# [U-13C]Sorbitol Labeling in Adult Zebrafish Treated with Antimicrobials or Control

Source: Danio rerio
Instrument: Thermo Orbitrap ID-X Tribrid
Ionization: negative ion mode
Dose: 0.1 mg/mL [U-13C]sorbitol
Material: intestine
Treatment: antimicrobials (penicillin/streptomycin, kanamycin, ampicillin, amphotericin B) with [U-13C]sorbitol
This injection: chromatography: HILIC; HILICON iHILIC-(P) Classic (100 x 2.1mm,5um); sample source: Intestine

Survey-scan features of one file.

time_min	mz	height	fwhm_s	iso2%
1.36	748.528	1.6e4	4	-
1.36	388.216	1.2e4	5	-
1.36	772.528	1.2e4	7	-
1.36	848.581	9.4e3	5	-
1.36	621.416	8.0e3	4	-
1.36	484.201	8.0e3	4	-
1.36	290.143	7.4e3	8	-
1.36	723.518	7.0e3	5	-
1.36	824.581	6.5e3	5	-
1.36	912.567	6.3e3	2	-
1.36	762.508	1.1e5	6	-
1.36	885.549	9.9e4	4	15
1.36	468.242	3.4e4	5	-
1.36	807.501	2.2e4	5	-
1.36	892.606	2.1e4	8	-
1.36	786.507	2.1e4	5	-
1.36	844.607	1.8e4	7	-
1.36	766.539	1.7e4	6	-
1.36	448.216	1.3e4	5	-
1.36	444.242	1.3e4	9	-
1.36	386.201	1.2e4	7	-
1.36	737.495	1.1e4	5	-
1.36	814.561	8.6e3	5	-
1.36	279.215	8.2e3	3	-
1.36	810.528	7.7e3	6	-
1.36	299.132	7.6e3	4	-
1.36	651.520	6.8e3	6	-
1.36	775.547	4.3e3	3	-
1.36	279.254	4.0e3	3	-
1.37	199.170	1.1e5	5	-
1.37	891.595	2.0e4	7	-
1.37	857.518	1.9e4	5	-
1.37	841.579	1.7e4	6	-
1.37	307.155	1.0e4	4	-
1.37	362.201	1.0e4	5	-
1.37	193.159	9.3e3	6	-
1.37	587.359	9.1e3	3	-
1.37	742.539	9.0e3	6	-
1.37	470.258	8.7e3	5	-
1.37	325.202	6.9e3	3	-
